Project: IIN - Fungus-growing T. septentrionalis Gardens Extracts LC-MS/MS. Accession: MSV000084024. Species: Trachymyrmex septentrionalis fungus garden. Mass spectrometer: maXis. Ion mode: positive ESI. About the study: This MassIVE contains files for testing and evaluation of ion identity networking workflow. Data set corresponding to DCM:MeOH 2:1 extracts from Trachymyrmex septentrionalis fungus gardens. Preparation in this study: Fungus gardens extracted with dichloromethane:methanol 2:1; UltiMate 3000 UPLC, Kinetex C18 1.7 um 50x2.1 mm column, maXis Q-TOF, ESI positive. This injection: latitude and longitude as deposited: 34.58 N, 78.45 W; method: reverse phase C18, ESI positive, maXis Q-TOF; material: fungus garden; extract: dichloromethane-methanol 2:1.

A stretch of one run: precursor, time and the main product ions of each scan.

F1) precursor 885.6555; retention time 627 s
217.1111,29.4;
219.1018,16.1;
220.1392,15.6;
269.1109,15.0;
402.2805,15.4;
404.9485,12.7;
517.1273,16.5;
559.5191,13.5;
685.4034,20.8;
774.5350,14.8;
827.6437,15.2;
882.0630,17.3;
882.5936,14.4;
885.6531,100.0

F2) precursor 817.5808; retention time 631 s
173.1568,12.2;
250.9749,13.8;
258.1542,13.6;
259.0536,12.5;
389.0811,12.9;
406.3182,11.5;
499.0442,16.3;
611.1782,14.6;
705.4582,31.6;
749.2880,11.8;
814.5761,18.6;
815.5498,16.1;
815.5800,14.9;
817.5851,100.0

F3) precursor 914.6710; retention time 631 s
132.9619,11.5;
175.0372,15.8;
309.1008,21.1;
352.1703,14.4;
392.1879,10.6;
533.3943,17.9;
559.5116,10.5;
594.4025,11.5;
634.9932,11.0;
692.9258,10.5;
804.5282,10.3;
858.6088,13.1;
912.6517,35.8;
914.6647,100.0

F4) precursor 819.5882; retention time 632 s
206.1639,13.2;
216.9179,13.3;
249.1031,10.5;
308.8944,11.9;
462.9601,15.3;
617.2745,13.2;
687.5839,13.7;
691.4213,11.9;
705.4589,23.6;
706.4485,18.0;
707.4850,26.5;
708.4878,23.4;
815.5480,15.9;
817.5864,100.0

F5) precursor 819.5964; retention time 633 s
172.9799,9.1;
190.9394,6.9;
265.2402,8.3;
341.1863,9.0;
419.0089,9.0;
441.1810,6.2;
481.2063,9.3;
685.4318,10.5;
705.4652,6.3;
707.4589,9.3;
708.4569,11.2;
817.5006,6.6;
817.5771,54.7;
819.5906,100.0

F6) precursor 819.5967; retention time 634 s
117.9563,6.6;
119.9558,5.2;
205.0453,5.9;
382.9726,5.2;
450.1683,5.7;
511.1532,6.0;
598.9788,5.5;
631.3682,7.9;
705.4688,8.6;
707.4809,8.0;
708.4557,6.8;
816.0105,5.6;
817.5883,36.3;
819.5971,100.0

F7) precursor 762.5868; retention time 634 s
106.9642,13.0;
116.0228,9.2;
179.0561,7.9;
213.0831,7.6;
319.2619,8.1;
382.2165,12.5;
494.3395,15.1;
538.2965,9.1;
606.4727,21.2;
607.4716,21.7;
650.4638,21.3;
670.9296,8.3;
759.5727,7.6;
762.5922,100.0

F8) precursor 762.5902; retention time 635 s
174.9731,14.8;
216.9172,15.1;
260.1238,17.3;
304.3042,14.4;
381.2101,14.6;
386.9773,15.3;
492.3277,21.1;
494.3452,17.4;
520.3430,27.7;
559.5096,15.9;
605.4473,14.9;
606.4806,25.3;
651.4821,15.1;
762.5825,100.0

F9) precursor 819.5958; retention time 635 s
160.0805,5.3;
422.9634,4.0;
492.3471,4.2;
537.2001,3.5;
593.3141,4.4;
593.3413,4.1;
641.4993,4.1;
705.4946,4.8;
706.4443,3.7;
707.4714,6.0;
815.6371,3.8;
817.5543,5.6;
817.5916,5.2;
819.5975,100.0

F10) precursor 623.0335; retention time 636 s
248.9096,12.6;
331.9562,10.8;
393.9644,10.4;
395.9660,11.4;
415.9723,23.3;
455.9874,19.3;
457.9750,8.9;
475.9982,10.3;
477.9824,28.4;
478.9677,16.9;
540.0032,92.5;
541.0059,11.1;
558.0199,31.0;
623.0330,100.0

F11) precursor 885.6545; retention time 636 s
320.9243,13.4;
343.2300,8.7;
376.0193,12.8;
397.2165,7.5;
432.9725,8.1;
587.4009,7.6;
755.1091,8.6;
773.5295,12.1;
774.5399,14.6;
818.6165,7.5;
820.5838,13.1;
841.3492,12.5;
843.0370,7.5;
885.6506,100.0

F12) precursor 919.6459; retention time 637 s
162.9960,14.8;
171.0857,16.8;
205.9639,15.3;
311.1135,41.9;
317.2126,11.5;
336.9308,17.2;
392.2864,16.7;
418.9527,12.4;
436.1857,12.5;
559.0405,11.9;
859.6273,22.9;
916.1768,13.1;
917.6432,64.8;
919.6544,100.0

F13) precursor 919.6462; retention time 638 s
183.0728,11.7;
207.1330,11.2;
247.0911,11.3;
309.0927,11.3;
432.0516,13.6;
448.2212,14.4;
483.9383,10.8;
622.0490,11.8;
665.0302,12.5;
805.5079,12.9;
809.5357,20.3;
849.0994,12.4;
917.6299,25.2;
919.6472,100.0

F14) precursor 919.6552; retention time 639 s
321.0777,13.3;
325.3047,13.6;
354.9723,11.5;
400.2750,12.2;
419.2466,15.6;
427.0242,11.8;
478.9122,17.7;
576.4114,11.5;
636.1331,13.9;
717.1678,12.8;
734.4221,11.5;
917.6395,23.1;
917.6755,18.2;
919.6596,100.0

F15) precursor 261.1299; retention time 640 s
177.1357,16.9;
215.8829,8.1;
220.1741,10.8;
235.8947,16.9;
261.1287,100.0

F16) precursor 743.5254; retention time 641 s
242.1411,11.8;
255.1149,12.5;
346.1736,13.7;
347.0993,16.0;
370.9965,14.2;
458.9747,12.0;
463.2753,12.3;
671.9347,17.2;
676.5030,12.5;
697.5109,15.6;
699.4594,13.3;
703.5593,12.6;
741.5103,29.9;
743.5156,100.0

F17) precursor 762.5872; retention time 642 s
97.1009,5.6;
246.1270,4.8;
336.2411,5.6;
346.2653,5.1;
362.1971,4.9;
369.1944,5.4;
372.2541,6.7;
448.3492,4.9;
494.3482,9.1;
538.3400,11.0;
604.4632,4.8;
606.4674,14.8;
650.4664,11.3;
762.5883,100.0

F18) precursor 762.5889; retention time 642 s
184.0931,9.2;
226.9403,7.3;
307.1282,7.1;
336.2101,6.8;
408.1994,8.6;
495.3533,8.0;
530.4080,7.5;
538.3477,8.4;
539.3531,7.5;
605.4529,7.1;
606.4771,10.3;
650.4633,20.7;
651.4613,11.8;
762.5926,100.0

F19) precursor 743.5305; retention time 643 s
117.9591,11.2;
147.9883,11.0;
205.0400,16.1;
289.1513,14.7;
292.9380,10.3;
306.8856,13.8;
317.0425,11.5;
319.1735,11.5;
376.9453,13.8;
511.8745,13.5;
529.1813,13.7;
583.4498,12.3;
741.5140,48.6;
743.5240,100.0

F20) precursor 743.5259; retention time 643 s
165.0125,13.0;
216.9173,10.2;
226.9600,10.7;
229.0070,11.8;
271.1514,19.0;
408.3183,9.0;
453.2470,13.0;
467.2604,10.4;
620.9942,11.5;
675.2347,7.8;
683.3102,8.0;
741.1039,10.9;
741.5162,43.4;
743.5217,100.0

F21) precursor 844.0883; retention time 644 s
280.9643,15.9;
313.1152,15.3;
352.9801,17.6;
437.2140,15.9;
619.0156,17.6;
668.3591,24.0;
689.9755,20.0;
762.0159,17.6;
764.9361,15.9;
780.9744,15.3;
804.0567,15.6;
828.9300,19.7;
841.5390,15.6;
844.0812,100.0

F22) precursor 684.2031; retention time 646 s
147.0642,24.6;
167.0555,33.5;
207.0326,49.7;
225.0420,58.3;
239.0905,61.3;
299.0663,38.2;
300.0616,25.0;
341.0137,100.0;
342.0242,41.1;
359.0274,47.4;
400.9791,20.2;
429.0833,57.7;
430.0946,27.3;
431.0993,21.8

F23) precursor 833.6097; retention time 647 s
221.0847,6.6;
226.0369,6.6;
239.0917,9.9;
267.0863,14.2;
285.0936,10.3;
299.0624,9.0;
304.1498,6.0;
355.0663,7.8;
394.0934,6.0;
417.0550,7.5;
772.6226,6.0;
773.5941,7.3;
831.6057,15.5;
833.6117,100.0

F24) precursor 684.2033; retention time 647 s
147.0629,14.8;
149.0471,16.4;
221.0841,32.5;
225.0423,43.6;
239.0947,44.3;
266.9999,20.2;
299.0598,24.7;
341.0169,79.2;
342.0144,15.2;
343.0071,20.7;
355.0666,58.8;
359.0290,100.0;
400.9955,16.7;
429.0888,51.8

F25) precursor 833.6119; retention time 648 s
167.0507,5.6;
221.0751,10.7;
240.0934,9.1;
249.0681,6.1;
267.0855,38.0;
281.0483,10.0;
285.0948,37.2;
430.1397,5.9;
661.4676,5.9;
721.4794,9.1;
773.5984,14.0;
774.5692,7.8;
831.5803,19.7;
833.6115,100.0

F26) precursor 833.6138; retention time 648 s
149.0504,5.6;
203.0685,9.8;
221.0826,15.6;
267.0837,46.3;
281.0546,7.0;
285.0929,40.1;
295.1147,5.0;
356.0632,10.6;
359.0328,7.0;
391.2740,7.2;
773.5777,9.9;
774.5927,5.4;
831.6072,12.8;
833.6014,100.0

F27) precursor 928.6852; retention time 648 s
160.9770,7.6;
224.9661,9.4;
226.9455,8.9;
277.1056,6.4;
534.9896,6.7;
645.4377,7.3;
762.5565,6.8;
868.6671,9.8;
869.6632,8.5;
872.6731,11.3;
924.6310,7.5;
926.6581,13.1;
926.7234,7.0;
928.6791,100.0

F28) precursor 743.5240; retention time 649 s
204.9871,9.4;
211.1459,8.2;
233.0750,8.3;
251.0380,10.6;
274.0573,8.3;
297.1656,9.1;
396.8137,9.6;
408.3221,9.1;
539.0503,9.2;
656.8508,8.2;
673.0239,8.4;
726.5254,8.4;
742.0086,9.2;
743.5153,100.0

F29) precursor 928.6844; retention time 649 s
272.0190,5.1;
378.1587,5.3;
503.0299,5.3;
524.8465,5.6;
549.3351,8.7;
689.4703,5.7;
725.5234,5.6;
866.6374,8.2;
867.6637,6.0;
868.6920,9.1;
869.6599,13.1;
925.5978,5.9;
926.6632,12.4;
928.6769,100.0

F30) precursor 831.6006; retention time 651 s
149.0446,10.9;
217.0784,11.1;
221.0750,16.1;
239.0903,14.5;
267.0811,10.5;
285.0999,8.8;
299.1244,8.2;
355.0642,19.1;
609.3532,7.9;
706.1121,11.9;
722.0169,8.2;
761.0085,11.9;
828.1519,8.9;
831.5961,100.0

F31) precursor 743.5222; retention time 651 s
148.1116,19.1;
175.0400,16.7;
189.0439,13.9;
195.0979,16.2;
226.9478,15.8;
332.2460,12.1;
339.0515,19.5;
382.7833,11.5;
471.0956,14.9;
550.4978,12.3;
579.1868,12.3;
675.2578,11.5;
741.4424,13.2;
743.5280,100.0

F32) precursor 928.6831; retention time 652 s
204.9816,9.7;
207.1366,9.8;
222.9743,17.3;
314.1852,12.5;
316.1539,11.4;
319.1178,10.1;
344.1533,14.4;
362.1475,11.0;
454.8793,14.2;
503.4111,13.8;
555.0342,11.4;
868.6895,11.5;
926.6539,16.7;
928.6813,100.0

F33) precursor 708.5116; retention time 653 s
168.0569,10.4;
341.0131,11.6;
368.9912,14.9;
382.3253,10.5;
451.1154,10.8;
551.3369,11.1;
601.0003,12.1;
664.7558,10.1;
686.8134,10.2;
706.1578,68.8;
706.4280,11.6;
706.4893,100.0;
706.6188,10.4;
706.8365,36.2

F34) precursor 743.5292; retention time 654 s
115.9536,100.0;
182.9633,86.4;
195.0320,50.3;
251.0903,49.0;
260.1434,46.3;
304.9710,58.5;
476.5327,48.3;
578.0201,48.3;
605.4082,59.2;
608.0710,88.4;
676.2635,49.0;
712.9534,58.5;
738.3621,56.5;
739.4955,51.0

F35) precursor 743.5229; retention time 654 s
165.0641,6.1;
170.0287,10.4;
233.1029,6.1;
239.0566,8.3;
298.8990,4.9;
299.1016,6.0;
417.3297,7.5;
426.3073,6.7;
480.0001,7.4;
575.3362,5.5;
591.2184,5.4;
741.0129,5.1;
741.5227,6.0;
743.5189,100.0

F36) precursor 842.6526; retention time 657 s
177.1030,8.3;
219.1297,11.0;
220.1668,9.6;
230.9405,8.7;
251.0910,9.9;
386.2525,7.4;
402.9814,8.4;
567.2413,9.9;
653.9822,10.6;
709.0181,12.1;
728.5109,10.6;
730.5366,11.1;
840.6313,34.5;
842.6472,100.0

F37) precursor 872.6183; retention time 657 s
120.9470,23.3;
214.1512,28.8;
231.1878,20.8;
233.0033,23.0;
290.2383,25.1;
350.2110,29.4;
363.2862,24.5;
383.2262,24.8;
469.2499,28.2;
629.9525,23.9;
784.1035,24.2;
802.0350,30.0;
818.5758,31.0;
872.6167,100.0

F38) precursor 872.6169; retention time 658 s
106.9508,16.5;
197.0786,12.5;
323.0503,12.7;
488.9911,12.4;
493.1378,11.5;
538.9785,13.1;
606.3084,11.7;
656.9940,11.0;
706.1466,13.6;
740.3276,12.0;
805.2119,12.7;
851.0337,11.5;
868.9575,10.8;
872.6094,100.0

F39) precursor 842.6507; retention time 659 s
216.9157,7.3;
231.1398,6.1;
301.1474,6.1;
486.2997,7.0;
486.9848,6.1;
518.0121,8.4;
604.5237,8.6;
607.0033,8.0;
616.3897,8.3;
618.3862,6.4;
731.5099,7.3;
840.5541,10.5;
840.6278,29.3;
842.6406,100.0

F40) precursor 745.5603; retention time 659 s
189.1396,4.1;
212.0451,3.3;
293.1861,4.3;
430.9542,4.2;
521.3167,8.3;
522.3136,7.1;
610.9675,4.3;
633.4485,9.2;
634.4368,10.2;
635.4724,3.8;
636.4409,5.6;
743.0577,5.7;
743.5118,6.0;
745.5558,100.0

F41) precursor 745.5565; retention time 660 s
118.9748,2.6;
234.0695,2.7;
363.2890,5.2;
410.1829,3.3;
521.3088,18.3;
522.3142,5.0;
538.9286,2.5;
589.0652,2.5;
633.4235,11.2;
634.4142,6.3;
635.4569,3.7;
743.5209,4.1;
743.5674,13.2;
745.5515,100.0

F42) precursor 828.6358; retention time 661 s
158.9639,8.3;
194.1247,11.2;
222.1511,9.1;
305.0920,6.8;
349.2286,7.4;
378.2706,8.2;
391.2793,64.1;
392.2753,14.8;
492.2668,6.9;
576.4257,9.9;
713.4606,7.8;
817.9805,7.8;
826.2257,7.8;
828.6248,100.0

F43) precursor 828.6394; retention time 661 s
156.0850,9.0;
194.1207,14.6;
207.1396,7.8;
222.1540,20.7;
267.1585,10.8;
279.1494,8.0;
289.1461,7.2;
391.2793,100.0;
392.2817,16.9;
480.3437,7.0;
567.1255,6.9;
575.4272,25.3;
576.4320,14.6;
828.6328,85.4

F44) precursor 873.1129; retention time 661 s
226.9431,12.9;
311.8886,10.5;
314.9762,14.3;
405.9647,15.4;
480.3341,24.0;
555.4115,10.2;
610.4742,15.5;
687.3915,10.4;
694.5263,26.2;
804.7369,10.2;
824.6549,13.2;
857.0469,9.7;
870.6371,13.9;
873.1069,100.0

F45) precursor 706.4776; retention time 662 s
271.0930,12.2;
302.2820,13.2;
358.9956,13.9;
365.2181,10.6;
377.2017,10.7;
404.9709,10.3;
431.1020,10.6;
433.2759,11.4;
530.8318,13.4;
619.2097,14.5;
659.9904,10.6;
664.4725,15.4;
703.1639,14.1;
706.4879,100.0

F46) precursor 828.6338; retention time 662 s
136.1156,7.4;
158.9854,10.5;
207.1311,7.7;
280.1564,7.1;
349.2343,10.2;
378.2782,9.2;
391.2832,100.0;
392.2921,10.2;
393.2904,10.8;
475.3870,7.2;
575.4268,28.8;
716.5096,8.5;
720.6182,7.4;
828.6342,78.4

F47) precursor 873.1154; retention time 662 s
247.9762,67.4;
348.2876,51.9;
350.1838,60.5;
368.1970,100.0;
388.0088,55.8;
394.2250,53.5;
480.3198,74.4;
551.2883,63.6;
556.3585,56.6;
656.4309,55.0;
694.5166,75.2;
725.4352,64.3;
827.2922,57.4;
871.5778,63.6

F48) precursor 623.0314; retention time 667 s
289.8940,12.1;
351.9525,11.6;
353.9576,20.7;
373.9696,10.6;
393.9735,50.4;
413.9716,11.7;
455.9989,18.9;
475.9872,19.4;
477.9920,38.3;
493.3317,10.7;
540.0020,90.9;
541.0029,41.6;
558.0236,15.7;
623.0300,100.0

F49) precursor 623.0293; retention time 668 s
167.9339,7.8;
269.9271,16.9;
330.0045,7.1;
331.9535,20.0;
351.9583,8.9;
373.9604,11.8;
393.9904,10.2;
455.9898,7.9;
475.9920,19.8;
477.9887,36.0;
540.0052,84.7;
541.0074,12.2;
558.0126,25.9;
623.0328,100.0

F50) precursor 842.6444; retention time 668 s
210.0891,9.2;
286.9855,6.0;
305.2121,6.5;
606.4496,6.1;
623.0125,7.8;
658.9526,8.0;
727.4732,7.0;
728.5114,7.4;
731.4715,7.0;
731.5223,7.6;
771.0549,7.0;
795.6293,6.9;
840.6300,21.2;
842.6498,100.0

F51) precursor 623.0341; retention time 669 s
170.9723,9.1;
267.9429,8.4;
307.9499,10.2;
310.9412,9.4;
393.9668,16.2;
414.9791,9.1;
415.9621,21.2;
455.9846,9.7;
476.0078,11.4;
477.9888,26.0;
540.0048,79.5;
540.9998,13.8;
558.0100,38.8;
623.0292,100.0

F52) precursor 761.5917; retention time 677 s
157.1256,17.1;
226.9526,20.3;
233.1753,17.5;
251.2265,15.9;
279.1999,28.1;
320.2829,17.9;
323.1772,12.9;
426.0979,17.8;
542.9614,15.9;
701.5665,34.6;
735.1711,16.3;
759.4722,13.8;
759.5835,21.7;
761.5834,100.0

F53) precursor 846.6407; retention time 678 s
157.1002,14.1;
226.9118,10.5;
245.0622,11.6;
336.9865,9.9;
482.9652,12.6;
567.2195,10.3;
598.9946,10.5;
644.9105,10.6;
672.9735,12.0;
734.5156,14.1;
782.5106,13.2;
790.3329,15.7;
843.5391,11.5;
846.6434,100.0

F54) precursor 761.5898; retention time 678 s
184.8867,14.9;
198.9966,14.9;
298.2046,19.6;
302.9959,17.1;
305.1731,19.2;
306.1734,16.5;
321.0259,21.6;
325.2022,14.3;
475.0300,14.3;
538.3441,16.7;
589.4586,15.7;
613.0107,14.7;
701.5755,24.9;
761.5900,100.0

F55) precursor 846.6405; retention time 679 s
174.9515,5.5;
226.9557,10.3;
242.9323,4.8;
243.9421,4.7;
272.1322,4.9;
315.2037,4.2;
354.9757,4.5;
394.2267,5.1;
642.9713,4.8;
731.3249,4.2;
734.5217,5.9;
778.9943,5.4;
843.5446,5.4;
846.6426,100.0

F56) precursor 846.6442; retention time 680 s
101.0604,8.1;
219.1417,5.3;
224.9334,7.2;
238.9330,5.8;
239.0889,4.2;
372.9608,4.1;
395.1278,5.1;
632.4337,6.0;
734.5308,9.6;
774.6068,4.6;
843.5833,6.5;
844.5664,6.1;
845.0334,6.5;
846.6451,100.0

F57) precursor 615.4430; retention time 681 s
175.0820,22.2;
181.9394,20.5;
205.0367,27.8;
205.0995,29.5;
253.0508,20.5;
300.0692,24.7;
483.1519,20.5;
486.1472,20.2;
546.9585,18.5;
555.0408,18.5;
572.9822,24.7;
590.9451,23.6;
613.5850,23.9;
615.4506,100.0

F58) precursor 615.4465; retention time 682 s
176.0676,17.5;
252.9674,13.9;
296.9290,12.0;
309.1045,12.7;
325.1533,14.7;
341.1656,13.1;
365.2940,19.2;
371.2332,14.7;
372.9666,13.1;
415.1207,11.8;
465.0111,18.4;
550.9838,14.7;
612.4428,14.7;
615.4478,100.0

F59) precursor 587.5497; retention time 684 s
205.0110,18.4;
231.0971,14.5;
280.9914,14.6;
436.9845,10.0;
449.9771,17.4;
450.9846,12.8;
451.3839,19.7;
519.1681,10.2;
536.1409,13.6;
539.3178,13.3;
543.2443,9.7;
547.9896,16.3;
585.5181,11.0;
587.5413,100.0

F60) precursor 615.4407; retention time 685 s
198.9530,11.3;
265.0885,15.1;
276.9535,11.1;
281.9636,11.4;
362.1238,11.7;
363.1890,9.1;
365.0157,11.6;
445.7946,10.7;
479.0046,10.6;
572.3898,9.1;
577.0045,11.7;
611.8848,9.4;
612.5385,9.1;
615.4413,100.0

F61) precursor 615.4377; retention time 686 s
218.0850,15.1;
249.1112,13.5;
312.3130,11.8;
362.3416,15.5;
414.2097,13.3;
417.1955,11.4;
425.7715,15.0;
431.2947,9.7;
480.9651,12.7;
487.3366,10.6;
551.9877,11.5;
572.2304,11.4;
612.4107,9.9;
615.4388,100.0

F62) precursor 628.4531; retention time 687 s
157.1228,9.5;
158.9795,9.2;
173.0902,13.3;
240.9052,10.3;
359.0927,11.2;
378.9407,9.3;
505.3334,9.2;
556.9894,11.5;
584.3320,11.3;
587.0029,12.9;
610.9731,11.2;
625.3113,12.5;
625.3391,14.8;
628.4536,100.0

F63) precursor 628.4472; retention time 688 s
132.9827,14.2;
226.9531,11.3;
268.1328,10.2;
423.9999,14.1;
431.7824,8.9;
541.1028,15.0;
546.3805,10.9;
559.0327,11.0;
560.0219,11.7;
562.4299,12.0;
625.0414,11.0;
626.0055,9.3;
626.5762,9.1;
628.4521,100.0

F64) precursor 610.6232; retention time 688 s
281.3016,13.7;
282.2804,45.6;
283.2748,12.6;
299.3063,23.3;
305.1335,12.3;
310.3100,100.0;
311.3176,31.4;
327.3336,30.6;
467.0189,11.8;
475.2181,16.3;
566.5801,23.3;
566.9762,14.0;
571.0317,12.3;
608.7544,35.1

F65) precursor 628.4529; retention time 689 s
158.9651,30.1;
222.9761,20.5;
252.9635,10.4;
287.0279,12.6;
396.9404,9.0;
419.9829,13.4;
455.2971,11.9;
522.2499,8.5;
561.0206,8.8;
586.4192,11.4;
625.3154,8.5;
625.3912,10.2;
626.0182,11.5;
628.4471,100.0

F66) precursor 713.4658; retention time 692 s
106.9627,8.5;
119.9529,8.3;
137.0659,7.9;
158.9648,8.3;
302.9737,7.3;
375.2047,7.5;
433.0267,8.0;
476.2506,8.8;
479.0136,7.2;
510.9777,9.8;
582.8680,7.2;
600.5308,8.4;
641.3688,9.5;
713.4617,100.0

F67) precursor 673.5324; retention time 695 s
158.9639,100.0;
179.1152,50.0;
303.1450,50.0;
372.0007,55.8;
386.9982,61.7;
449.3010,66.9;
467.1114,42.8;
467.9829,50.6;
540.2073,42.2;
560.4766,58.4;
561.4201,51.3;
563.4280,61.0;
566.9974,59.1;
640.4307,50.6

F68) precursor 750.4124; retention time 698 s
204.9823,2.1;
579.3638,2.1;
597.0228,2.5;
705.4926,2.0;
709.3763,100.0;
709.4746,3.1;
710.3799,31.1;
711.2791,3.3;
711.3787,48.0;
712.3763,18.0;
713.3915,3.0;
713.4619,3.1

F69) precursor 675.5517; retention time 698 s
226.9447,10.4;
335.9952,9.9;
391.3002,7.6;
413.3320,8.3;
422.9622,6.8;
446.9529,7.4;
509.1953,9.9;
563.4296,10.4;
565.4539,9.2;
592.1081,9.6;
603.4603,8.1;
640.9387,7.3;
673.5452,32.1;
675.5612,100.0

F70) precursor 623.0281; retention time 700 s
269.9436,13.1;
329.9626,10.9;
331.9636,11.1;
351.9409,12.6;
371.9444,11.3;
393.9745,16.9;
415.9679,13.6;
455.9950,12.2;
476.0125,25.4;
477.9812,14.8;
539.9538,11.1;
540.0035,81.9;
557.9998,12.8;
623.0296,100.0

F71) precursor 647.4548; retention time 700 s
147.1099,14.3;
217.0812,13.9;
226.9535,13.1;
341.0031,15.1;
347.1811,23.3;
381.1215,15.9;
441.2686,17.9;
441.2917,16.9;
509.8447,16.1;
511.1440,15.3;
535.3552,16.3;
644.4734,31.6;
645.4548,14.5;
647.4572,100.0

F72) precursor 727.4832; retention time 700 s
171.0127,21.6;
185.9433,14.0;
212.9723,12.1;
284.9706,12.6;
302.3159,12.1;
447.0181,11.4;
494.2673,14.6;
621.0095,12.4;
623.9612,11.5;
685.4386,20.2;
687.3790,11.7;
688.5457,13.5;
723.4843,12.4;
727.4763,100.0

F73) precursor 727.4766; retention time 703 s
129.9826,9.8;
209.2047,10.1;
215.1439,12.9;
226.9503,16.6;
296.0177,15.6;
317.0129,11.4;
401.1731,10.8;
527.3212,13.0;
591.0159,11.4;
685.0379,10.8;
685.4400,14.7;
725.0024,10.4;
725.2381,11.5;
727.4791,100.0

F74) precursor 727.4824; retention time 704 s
107.9638,7.4;
117.9615,6.1;
156.0775,6.4;
158.9688,7.2;
285.0422,6.6;
286.9883,9.0;
314.1873,6.9;
323.1556,6.3;
437.9686,7.3;
447.2991,8.7;
685.4426,12.6;
725.4645,18.5;
725.8652,5.9;
727.4786,100.0

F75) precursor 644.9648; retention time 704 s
160.9086,10.7;
172.0375,13.9;
179.0377,9.5;
262.8802,12.7;
277.0331,11.3;
277.9041,9.6;
333.9579,13.1;
363.3446,9.8;
380.1419,10.6;
401.9378,9.5;
511.1540,24.2;
543.0165,15.4;
605.0009,10.2;
644.9611,100.0

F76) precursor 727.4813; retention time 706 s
106.9640,4.3;
174.0113,4.2;
229.9610,5.2;
286.9777,4.9;
299.1160,6.0;
418.9078,4.3;
521.2183,4.5;
625.5271,4.4;
685.4291,8.9;
686.4393,7.1;
704.9733,4.9;
725.0409,4.5;
725.8364,5.3;
727.4778,100.0

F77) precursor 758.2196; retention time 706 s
167.0536,33.2;
221.0794,46.1;
239.0900,19.3;
281.0480,100.0;
299.0582,65.5;
341.0202,42.7;
343.0072,25.9;
359.0245,43.0;
415.0439,62.8;
416.0366,26.1;
429.0868,29.8;
430.0919,33.3;
505.0956,26.4;
714.4669,27.6

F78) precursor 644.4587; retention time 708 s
216.9192,10.0;
245.1022,10.9;
270.9719,10.6;
294.9819,9.3;
363.3342,11.3;
365.1754,16.0;
369.0966,11.0;
375.8107,10.9;
516.3362,10.9;
577.0913,10.6;
579.2412,12.1;
596.2387,12.6;
641.4802,9.4;
644.4647,100.0

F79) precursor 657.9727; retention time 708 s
158.9620,54.8;
217.0443,13.8;
278.0050,28.6;
452.2083,19.0;
454.9651,16.6;
504.9527,16.6;
523.2638,27.2;
530.3849,17.6;
559.3881,21.4;
586.9521,17.9;
587.5580,18.6;
589.0432,25.2;
589.5455,18.3;
657.9681,100.0

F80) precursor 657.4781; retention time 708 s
203.9761,80.4;
216.9125,95.1;
282.9769,78.0;
387.6548,81.7;
398.8073,84.1;
439.0549,87.8;
522.9575,92.7;
542.0095,85.4;
573.9924,96.3;
586.9713,100.0;
613.0406,79.3;
654.5948,87.8;
655.6000,85.4;
655.6420,90.2

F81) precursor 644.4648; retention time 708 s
206.1349,15.1;
260.0592,10.5;
282.1718,11.5;
303.1302,12.4;
345.0427,10.5;
400.9802,12.9;
479.0412,11.8;
492.9914,14.8;
507.0555,12.1;
572.8356,11.0;
605.0368,11.2;
640.4067,13.4;
642.4370,17.4;
644.4630,100.0

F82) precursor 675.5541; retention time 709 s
123.1146,8.7;
198.9572,11.3;
264.1515,10.0;
401.2430,8.7;
449.2035,8.7;
451.3047,7.9;
470.0419,7.7;
563.4269,31.2;
567.0603,9.6;
595.0222,8.8;
644.9598,16.9;
659.1926,8.8;
673.5154,9.0;
675.5609,100.0

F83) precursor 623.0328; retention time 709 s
125.9904,24.4;
135.0036,15.6;
330.9939,14.5;
393.9767,30.6;
413.9770,24.8;
415.9679,46.5;
455.9774,29.3;
456.0571,15.6;
475.9888,30.0;
476.9839,15.9;
477.9893,24.6;
540.0021,100.0;
558.0266,28.1;
623.0351,95.5

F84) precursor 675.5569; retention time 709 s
190.9775,12.4;
199.0636,14.7;
208.9088,14.9;
381.1376,13.3;
429.1382,16.1;
433.2878,13.6;
537.2744,10.9;
562.4254,10.9;
563.4248,35.7;
592.9435,11.8;
607.2764,12.0;
652.9552,14.5;
673.3519,15.6;
675.5508,100.0

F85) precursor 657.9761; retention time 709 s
226.9466,29.5;
324.9493,10.7;
331.2089,9.7;
346.9821,9.1;
423.1122,9.3;
555.0034,7.3;
557.3398,7.0;
563.3914,9.1;
587.5487,8.8;
588.3452,11.2;
593.0373,8.6;
616.9828,9.1;
654.9520,11.6;
657.9750,100.0

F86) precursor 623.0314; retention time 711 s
191.9592,22.5;
283.9123,12.1;
291.9452,21.0;
375.1477,12.7;
393.9660,31.2;
456.0043,12.2;
475.9910,30.8;
477.9636,19.9;
477.9960,29.9;
495.9980,17.1;
540.0027,100.0;
541.0369,13.2;
558.0312,29.9;
623.0318,86.3

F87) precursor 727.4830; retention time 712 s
251.0694,2.2;
395.1320,2.0;
467.0064,2.4;
467.1064,2.4;
509.4383,2.1;
592.9933,2.5;
603.8848,2.1;
642.3832,3.2;
659.4940,2.3;
685.4435,3.4;
686.4819,2.1;
725.4773,3.6;
725.8300,2.2;
727.4847,100.0

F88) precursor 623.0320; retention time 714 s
210.9573,15.4;
274.9239,22.8;
415.9709,26.5;
455.9881,32.6;
456.9900,15.2;
475.9942,25.6;
476.9919,23.1;
477.9738,24.5;
477.9981,29.2;
539.9990,100.0;
540.1774,18.8;
541.0005,33.1;
558.0182,39.1;
623.0369,90.3

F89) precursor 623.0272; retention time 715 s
186.9653,12.6;
309.9565,12.9;
311.9473,19.5;
373.9623,22.5;
393.9608,38.2;
415.9630,23.6;
434.0078,14.4;
475.9968,21.6;
477.9877,44.3;
478.9774,13.8;
509.9561,13.3;
540.0079,100.0;
558.0203,77.7;
623.0312,79.0

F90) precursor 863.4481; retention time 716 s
158.9849,18.3;
372.8617,16.5;
523.0094,13.8;
626.0580,12.2;
727.4764,100.0;
728.4927,34.8;
728.6080,13.4;
729.4608,12.4;
729.8841,11.1;
795.3430,10.2;
820.9846,10.7;
860.6831,15.1;
861.5809,13.4;
861.6120,10.8

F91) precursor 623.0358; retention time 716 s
141.0703,13.6;
292.9142,10.0;
331.9470,11.0;
351.9480,9.8;
393.9686,9.7;
415.9642,11.1;
455.9789,11.3;
475.9839,10.5;
477.9890,24.0;
540.0061,78.6;
541.0038,14.2;
558.0171,25.7;
563.3739,10.1;
623.0393,100.0
